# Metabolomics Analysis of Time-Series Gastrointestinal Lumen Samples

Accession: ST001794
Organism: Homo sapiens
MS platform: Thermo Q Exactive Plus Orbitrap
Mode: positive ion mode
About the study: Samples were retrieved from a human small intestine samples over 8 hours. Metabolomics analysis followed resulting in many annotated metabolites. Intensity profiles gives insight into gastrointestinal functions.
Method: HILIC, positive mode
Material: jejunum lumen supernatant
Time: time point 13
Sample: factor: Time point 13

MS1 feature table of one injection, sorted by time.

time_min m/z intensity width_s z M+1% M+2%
4.82 74.0965 1.7e7 1 1 5 -
4.83 495.3802 6.5e6 15 1 35 7
4.84 74.0966 1.6e7 2 1 5 -
4.88 414.3011 2.8e8 5 1 29 4
4.88 108.0756 4.7e6 5 - - -
4.89 432.3117 4.3e8 5 1 28 5
4.89 467.3489 9.2e7 5 1 29 6
4.89 899.6378 1.1e7 5 - - -
4.90 91.0544 3.9e6 3 - - -
4.91 509.3790 6.5e6 4 1 15 -
4.91 158.0274 7.3e6 22 - - -
4.94 448.3069 3.1e6 4 1 31 -
4.98 508.3755 1.8e7 5 - - -
4.99 450.3222 6.1e8 4 1 29 5
4.99 112.5782 6.7e6 4 - - -
4.99 112.5807 4.3e6 4 - - -
4.99 118.0653 3.3e6 19 - - -
5.00 100.0760 7.0e6 3 - - -
5.01 124.0760 7.9e6 4 1 8 -
5.01 308.1864 4.5e6 4 1 18 -
5.05 379.2963 7.1e6 5 - - -
5.05 122.0967 6.6e6 6 - - -
5.07 114.0664 2.7e8 1 - - -
5.07 563.3817 1.0e7 5 1 34 6
5.07 305.1616 3.0e6 5 1 15 -
5.08 94.0654 6.9e6 6 - - -
5.08 83.0605 6.5e6 6 1 5 -
5.08 100.0759 8.5e6 6 - - -
5.09 114.0664 4.6e8 2 1 5 -
5.09 227.1257 5.5e7 3 1 9 -
5.09 115.0635 5.1e6 4 1 3 -
5.10 117.0852 1.4e8 4 1 0 -
5.10 230.1446 2.9e7 3 1 9 -
5.10 118.0885 5.1e6 4 1 7 -
5.11 233.1634 5.0e6 3 1 9 -
5.11 160.1084 3.7e6 3 - - -
5.13 122.0967 6.6e6 9 - - -
5.13 210.0766 4.0e6 5 1 10 -
5.13 152.0710 3.8e6 5 1 8 -
5.14 115.0698 7.5e6 2 - - -
5.15 118.0654 3.3e6 11 - - -
5.16 124.0760 2.0e7 2 1 0 -
5.16 508.3638 4.9e6 3 1 38 5
5.17 525.3911 3.4e6 3 1 34 8
5.18 83.0606 6.0e6 9 - - -
5.19 194.1181 3.2e7 4 1 13 1
5.19 124.0760 2.9e7 4 1 0 -
5.21 498.2895 1.6e7 4 1 27 3
5.27 495.3805 3.2e6 13 1 31 6
5.28 122.0967 5.4e6 5 - - -
5.33 158.0274 7.3e6 100 - - -
5.34 113.1637 7.5e7 4 1 4 -
5.34 482.2946 8.0e6 3 1 29 3
5.34 464.2841 5.5e6 3 1 35 -
5.34 122.0967 5.1e6 6 - - -
5.35 416.3169 5.4e7 3 1 28 5
5.35 104.1072 8.2e8 4 1 0 -
5.35 105.1105 4.5e7 4 1 3 -
5.36 232.0975 5.7e6 3 1 18 -
5.36 108.1323 5.4e6 4 - - -
5.36 88.0759 3.1e6 7 - - -
5.37 83.0606 4.5e6 5 - - -
5.39 100.0759 8.3e6 11 - - -
5.40 83.0605 4.4e6 9 - - -
5.40 288.1925 3.5e6 3 1 17 -
5.41 243.1346 2.2e7 5 1 12 1
5.41 122.0967 4.6e6 7 - - -
5.42 137.0462 9.1e6 3 1 5 -
5.43 506.3488 4.3e6 2 1 34 6
5.44 395.2914 4.2e6 3 1 23 -
5.47 522.3569 6.7e6 2 1 28 -
5.48 383.3278 6.0e6 3 1 23 -
5.48 72.0810 3.7e6 2 1 4 -
5.50 520.3412 1.5e7 2 1 28 -
5.51 496.3409 2.0e7 2 1 26 5
5.52 595.3505 1.2e7 5 1 38 7
5.53 517.3317 1.8e8 3 1 29 4
5.53 464.2840 1.4e8 3 1 28 3
5.53 482.2945 7.3e7 3 1 30 3
5.53 500.3051 1.4e8 3 1 29 4
5.54 485.2883 3.8e6 2 1 26 7
5.55 524.3724 2.0e7 2 1 30 5
5.55 593.3348 5.8e6 3 1 35 -
5.55 591.3191 5.8e6 4 1 41 -
5.56 522.3566 3.4e7 2 1 29 -
5.56 166.0728 5.0e6 3 1 8 -
5.58 510.3567 2.5e7 2 1 28 6
5.59 138.0917 9.3e6 3 1 9 -
5.60 520.3409 1.1e8 2 1 28 -
5.60 174.1493 8.5e6 4 1 10 -
5.60 104.1072 4.2e6 6 - - -
5.61 496.3409 1.8e8 2 1 27 5
5.61 465.2508 4.2e6 3 1 26 4
5.61 402.2860 3.4e6 2 1 22 -
5.62 480.3098 5.6e6 2 1 26 -
5.62 194.1181 3.7e6 4 - - -
5.62 122.0967 3.7e6 8 - - -
5.63 518.3248 6.6e6 2 1 28 -
5.63 83.0605 3.2e6 2 - - -
5.64 85.1324 3.0e7 2 1 3 -
5.64 379.2965 8.0e6 2 1 25 4
5.64 773.3048 3.5e6 4 1 41 12
5.64 218.0817 8.0e6 3 1 12 -
5.65 575.3740 2.6e7 2 1 32 6
5.65 558.3474 4.2e6 2 1 36 6
5.65 540.3368 4.2e6 2 1 35 6
5.65 522.3263 4.0e6 2 1 30 -
5.66 85.1324 3.3e7 3 1 2 -
5.66 478.2941 3.2e7 2 1 26 4
5.66 306.2799 8.6e6 2 1 21 3
5.67 523.3520 4.2e6 2 1 23 -
5.68 201.1027 3.4e6 3 1 14 -
5.68 83.0606 3.2e6 5 - - -
5.70 279.1711 1.2e7 3 1 16 1
5.70 76.0759 6.3e6 4 1 4 -
5.71 548.3443 3.5e6 2 1 32 6
5.72 122.0967 3.4e6 2 1 9 -
5.73 556.3318 3.8e6 2 1 37 6
5.74 464.3018 7.5e6 4 1 30 4
5.74 122.0967 3.5e6 2 1 9 -
5.75 110.0603 1.3e8 5 1 7 -
5.76 352.1611 3.7e6 4 1 16 -
5.76 154.0866 3.3e6 4 1 10 -
5.76 539.3241 7.9e6 3 1 32 7
5.76 122.0967 3.3e6 8 - - -
5.77 498.2609 3.9e6 2 1 28 -
5.78 279.1711 1.5e7 3 1 16 1
5.78 111.0637 5.8e6 2 - - -
5.81 90.0916 7.3e6 3 1 5 -
5.81 466.2998 6.9e6 2 1 28 3
5.81 581.2941 5.2e6 2 1 32 9
5.82 475.2927 5.4e6 3 1 30 4
5.82 271.1296 4.7e6 2 1 12 -
5.85 220.1198 6.8e6 3 1 12 -
5.86 468.2505 6.5e6 3 1 27 5
5.86 88.0759 3.9e6 13 1 5 -
5.89 130.0978 2.3e7 3 1 0 1
5.90 500.2867 6.1e6 2 1 27 5
5.90 554.3927 3.2e6 3 1 29 5
5.92 344.2553 7.5e6 3 1 20 2
5.92 298.1155 4.4e6 3 1 14 -
5.98 698.4337 3.4e6 2 1 33 9
6.00 466.3176 4.7e6 3 1 30 4
6.01 696.4183 4.0e7 2 1 38 10
6.01 355.2853 1.9e7 2 1 25 3
6.01 263.2378 6.4e6 2 1 20 -
6.01 337.2746 4.8e6 2 1 23 -
6.04 220.1199 2.4e7 3 1 11 -
6.05 694.4028 4.2e6 2 1 35 -
6.07 196.0974 3.7e6 6 1 12 -
6.07 430.2963 3.4e6 3 1 29 -
6.08 265.1191 9.7e6 3 1 14 1
6.08 370.1506 6.8e6 3 1 19 3
6.08 140.0710 4.1e6 4 1 7 -
6.08 310.1769 3.1e6 3 1 16 2
6.09 696.4181 1.6e7 3 1 37 9
6.09 355.2852 4.3e6 3 1 23 -
6.12 112.0508 8.2e6 3 1 4 -
6.14 160.1336 7.6e7 3 1 8 -
6.17 318.1821 1.1e7 3 1 18 2
6.22 245.1867 5.4e7 3 1 13 1
6.23 265.1554 6.0e6 3 1 15 -
6.23 160.0972 4.5e6 3 1 8 -
6.25 140.0709 1.0e7 2 1 7 -
6.25 710.4966 6.3e6 2 1 39 11
6.25 510.3547 4.6e6 2 1 22 -
6.26 524.3705 1.9e7 2 1 25 5
6.27 466.3174 6.9e8 4 1 29 5
6.27 483.3439 2.3e8 4 1 29 5
6.27 448.3068 1.8e8 4 1 28 5
6.27 430.2961 1.3e8 4 1 30 5
6.27 412.2855 4.7e7 4 1 27 4
6.27 116.5769 7.5e6 4 - - -
6.27 116.5796 4.9e6 4 - - -
6.29 533.3267 1.5e8 3 1 30 5
6.29 516.3001 2.6e7 3 1 31 4
6.29 498.2894 2.3e7 3 1 33 4
6.29 480.2789 1.7e7 3 1 30 -
6.29 462.2684 1.0e7 3 1 29 -
6.35 140.0900 2.0e8 2 1 7 -
6.35 279.1711 5.3e6 3 1 17 -
6.36 74.0966 3.6e6 6 - - -
6.37 511.3755 8.5e6 8 - - -
6.39 547.3062 6.8e6 3 1 26 5
6.39 173.1402 3.5e6 3 1 8 -
6.39 414.3013 9.3e6 3 1 27 4
6.39 141.0936 4.8e6 2 - - -
6.40 432.3120 1.5e7 3 1 28 5
6.41 166.0867 2.6e7 3 1 10 -
6.43 759.2889 6.9e6 3 1 46 12
6.45 74.0966 4.4e6 4 - - -
6.46 597.2890 3.3e6 2 1 31 9
6.53 358.1440 3.9e6 3 1 16 4
6.53 313.0861 3.4e6 3 1 16 4
6.55 407.2399 4.0e6 5 1 21 3
6.55 526.3153 3.6e6 2 1 30 5
6.57 261.0912 9.4e6 4 1 11 4
6.57 306.1490 3.4e6 4 1 12 3
6.59 304.1664 3.4e6 3 1 18 3
6.59 74.0966 6.4e6 9 - - -
6.62 144.1023 4.6e6 3 1 8 -
6.63 576.3407 3.8e6 3 1 34 6
6.66 74.0966 7.7e6 4 - - -
6.68 464.1926 6.2e6 3 1 24 4
6.69 237.0876 3.2e6 4 1 12 -
6.73 74.0966 9.1e6 3 - - -
6.75 254.1618 4.8e6 3 1 13 -
6.78 265.1554 4.0e6 3 1 16 -
6.80 231.1709 1.3e7 3 1 12 1
6.81 74.0966 1.4e7 4 - - -
6.81 679.3850 4.0e6 2 1 38 10
6.85 74.0966 1.5e7 3 - - -
6.85 162.0553 6.1e6 3 1 9 -
6.85 354.1192 5.8e6 2 1 18 2
6.85 399.1772 4.7e6 2 1 19 -
6.87 295.1660 3.8e6 3 1 15 -
6.91 74.0966 1.8e7 5 - - -
6.93 158.1180 7.0e6 3 1 8 -
6.93 450.1769 6.1e6 2 1 24 4
6.93 399.1772 5.5e6 2 1 20 3
6.93 111.0919 5.1e6 14 1 7 -
6.94 352.1624 3.7e6 2 1 17 -
6.96 629.4023 8.5e6 2 1 36 8
6.96 432.3118 4.8e6 2 1 31 5
6.96 414.3013 4.1e6 2 1 31 -
6.96 816.4663 3.5e6 2 1 46 15
6.97 205.0977 5.1e7 3 1 12 1
6.97 263.1398 2.3e7 7 1 14 -
6.97 188.0711 2.2e7 3 1 12 -
6.97 360.1927 4.4e6 7 1 21 3
6.98 74.0966 2.1e7 7 - - -
6.98 213.1481 7.9e6 3 1 14 1
6.99 166.0867 1.6e8 3 1 10 -
6.99 120.0811 5.3e7 3 1 8 -
6.99 158.0274 6.2e6 20 - - -
6.99 100.0760 5.7e6 2 - - -
6.99 131.1182 4.8e6 3 1 7 -
6.99 103.0545 4.6e6 2 1 9 -
7.00 174.1369 2.2e7 2 1 9 -
7.00 74.0965 2.0e7 3 1 5 -
7.00 380.2189 7.2e6 2 1 19 3
7.00 128.1313 4.3e6 2 1 7 -
7.02 244.0934 3.6e6 2 1 9 -
7.03 158.0274 5.3e6 7 - - -
7.04 74.0965 2.5e7 1 - - -
7.05 152.0710 8.4e6 3 1 8 -
7.07 74.0966 2.6e7 3 - - -
7.09 122.9248 5.6e6 3 1 1 15
7.10 74.0966 2.6e7 2 - - -
7.10 86.0965 1.3e7 2 1 12 -
7.11 208.0142 7.0e6 3 1 5 13
7.12 132.1022 1.1e8 3 1 0 -
7.12 86.0966 3.1e7 3 1 5 -
7.12 133.1055 7.2e6 3 1 2 -
7.14 142.1650 2.6e7 3 1 6 -
7.14 96.1594 7.3e6 2 1 5 -
7.14 74.0966 2.6e7 2 - - -
7.16 74.0966 3.0e7 2 - - -
7.16 144.1023 1.4e7 3 1 7 -
7.16 607.3827 6.1e6 6 1 35 7
7.18 74.0965 3.2e7 2 1 0 -
7.18 158.0274 5.9e6 11 - - -
7.22 74.0966 3.4e7 6 - - -
7.22 111.0919 3.6e6 32 - - -
7.27 207.1424 3.6e7 3 1 10 1
7.27 204.1236 2.4e7 3 1 9 1
7.27 119.0900 7.8e6 2 1 5 -
7.30 118.0864 2.7e8 3 1 5 -
7.30 127.1430 1.5e8 3 1 5 -
7.30 132.1022 7.6e7 3 1 7 -
7.30 86.0966 3.4e7 3 1 6 -
7.30 236.1499 3.4e6 3 1 14 -
7.32 74.0966 3.6e7 4 - - -
7.32 142.1651 1.7e7 3 1 6 -
7.33 96.1594 6.6e6 2 1 7 -
7.34 74.0966 3.8e7 3 1 4 -
7.37 144.1023 3.1e7 2 1 0 1
7.37 229.1553 2.1e7 13 1 11 1
7.38 62.0604 5.0e6 2 1 2 -
7.40 74.0966 3.8e7 3 1 5 -
7.44 74.0966 4.3e7 5 - - -
7.49 217.1552 4.5e6 3 1 11 -
7.50 74.0966 4.3e7 2 - - -
7.53 138.0552 5.6e8 2 1 8 -
7.53 150.0587 1.4e7 3 1 4 5
7.53 295.1660 3.1e6 3 1 15 -
7.53 133.0321 3.1e6 2 1 6 -
7.54 74.0966 4.5e7 5 - - -
7.54 158.1090 4.4e6 3 1 6 3
7.54 160.0373 4.2e6 3 1 7 -
7.54 118.0865 4.1e6 5 - - -
7.57 237.1241 3.7e6 2 1 10 -
7.58 74.0966 4.1e7 2 - - -
7.58 139.0587 6.3e6 2 - - -
7.62 236.1499 4.7e6 3 1 10 -
7.64 118.0865 5.3e6 7 - - -
7.67 118.0865 4.8e6 3 - - -
7.69 271.0755 2.6e7 2 1 12 5
7.69 293.0575 1.8e7 3 1 12 4
7.70 74.0966 4.6e7 7 1 5 -
7.70 139.1234 3.7e6 11 - - -
7.72 118.0865 5.1e6 3 - - -
7.72 74.0966 4.6e7 2 - - -
7.72 241.1553 4.1e6 20 1 13 -
7.75 74.0966 4.8e7 2 1 5 -
7.76 74.0966 4.8e7 8 1 5 -
7.78 118.0865 5.5e6 2 - - -
7.78 215.1395 3.1e6 13 1 11 -
7.79 146.0928 3.3e6 3 1 7 -
7.80 90.9769 6.0e6 1 - - -
7.80 123.1148 7.1e6 4 - - -
7.80 182.0817 3.9e6 11 1 9 -
7.82 126.1368 7.3e6 3 - - -
7.84 116.0709 1.6e7 10 - - -
7.84 165.1317 4.5e7 8 1 7 1
7.84 90.9768 2.2e7 3 1 1 -
7.84 162.1129 9.9e6 8 1 7 -
7.84 118.0865 9.4e6 7 1 6 -
7.84 126.1368 8.1e6 2 1 6 -
7.84 80.1311 4.4e6 4 1 6 -
7.84 162.0506 3.7e6 7 - - -
7.85 64.0161 3.3e6 6 - - -
7.86 158.9645 8.2e6 5 1 2 -
7.86 123.1148 6.6e6 6 1 6 -
7.86 362.9272 3.8e6 5 1 6 -
7.87 226.9521 2.8e7 5 - - -
7.87 90.9769 2.3e7 2 1 1 -
7.87 236.0722 5.5e6 7 1 10 4
7.87 266.1606 3.8e6 8 1 12 -
7.87 294.9397 3.5e6 5 1 4 -
7.87 187.1137 3.3e6 8 1 7 -
7.87 225.0352 3.4e6 6 1 8 -
7.88 211.1059 3.3e6 8 1 11 -
7.91 203.0532 2.1e7 4 1 7 1
7.92 277.0902 3.6e7 4 1 9 2
7.92 80.1312 4.0e6 2 - - -
7.92 113.1076 3.7e6 6 - - -
7.94 74.0966 4.5e7 4 - - -
7.98 217.0688 1.9e7 2 1 8 1
7.98 479.1383 4.1e6 2 1 19 -
7.99 141.0662 5.6e6 3 1 8 -
8.00 74.0966 5.6e7 4 1 5 -
8.00 113.1076 5.5e6 5 1 7 -
8.01 213.1241 5.2e7 5 1 10 1
8.02 219.1345 5.8e6 3 1 10 -
8.02 190.1079 5.0e6 3 1 9 -
8.04 74.0966 5.3e7 7 - - -
8.04 111.0920 4.9e6 22 - - -
8.04 187.1082 3.7e7 3 1 8 -
8.04 261.1453 4.7e6 2 1 12 -
8.05 139.1233 4.9e6 25 - - -
8.08 175.1082 5.6e6 5 1 8 -
8.08 124.0396 4.1e6 2 1 7 -
8.09 256.0822 1.6e7 3 1 12 1
8.09 277.0860 6.8e6 3 1 10 4
8.12 260.1613 5.4e6 3 1 11 -
8.12 258.1093 1.6e7 3 1 10 1
8.12 303.1672 7.3e6 3 1 11 -
8.16 219.1345 4.6e6 3 1 11 -
8.16 74.0966 4.4e7 4 - - -
8.17 132.0770 7.5e7 1 - - -
8.17 135.0958 1.1e7 1 - - -
8.18 176.0922 8.1e6 3 1 7 -
8.19 74.0966 4.1e7 5 - - -
8.19 132.0771 2.1e8 2 1 0 -
8.19 135.0959 3.2e7 3 1 4 1
8.19 263.1471 1.5e7 3 1 8 -
8.19 133.0804 9.2e6 3 1 1 -
8.19 266.1660 4.5e6 2 1 8 -
8.20 90.0552 1.1e7 2 1 5 -
8.20 246.1456 6.8e6 5 1 11 1
8.22 94.0803 9.7e6 3 1 4 -
8.22 93.0741 8.0e6 3 1 4 5
8.22 260.1613 5.3e6 3 1 11 -
8.22 205.1189 4.7e6 3 1 9 -
8.23 187.1082 4.1e6 7 1 8 -
8.25 176.0922 2.9e7 3 1 7 1
8.25 266.1606 1.4e7 3 1 13 2
8.25 232.1299 7.5e6 3 1 10 -
8.26 269.1616 1.2e7 4 1 12 1
8.28 247.1296 1.0e7 3 1 11 -
8.28 229.1190 3.3e6 3 1 12 -
8.30 74.0966 3.5e7 5 - - -
8.31 280.1399 3.8e6 11 1 13 -
8.33 266.1606 1.5e7 4 1 12 2
8.33 118.0614 4.5e6 3 1 3 -
8.35 129.0661 5.2e7 3 1 5 -
8.35 83.0605 4.0e6 3 1 5 -
8.37 217.1188 1.2e7 4 1 8 -
8.37 74.0966 3.0e7 2 1 5 -
8.38 120.0658 1.7e7 3 1 4 1
8.39 269.1616 6.3e6 4 1 11 -
8.39 489.2833 4.7e6 4 2 59 -
8.39 125.0972 3.5e6 2 1 5 -
8.40 173.0926 2.3e7 3 1 7 -
8.41 74.0966 2.9e7 3 - - -
8.41 247.1296 6.0e6 3 1 10 5
8.44 333.1777 8.7e6 3 1 13 2
8.46 161.0925 1.0e7 3 1 7 -
8.48 205.1189 5.6e6 3 1 9 -
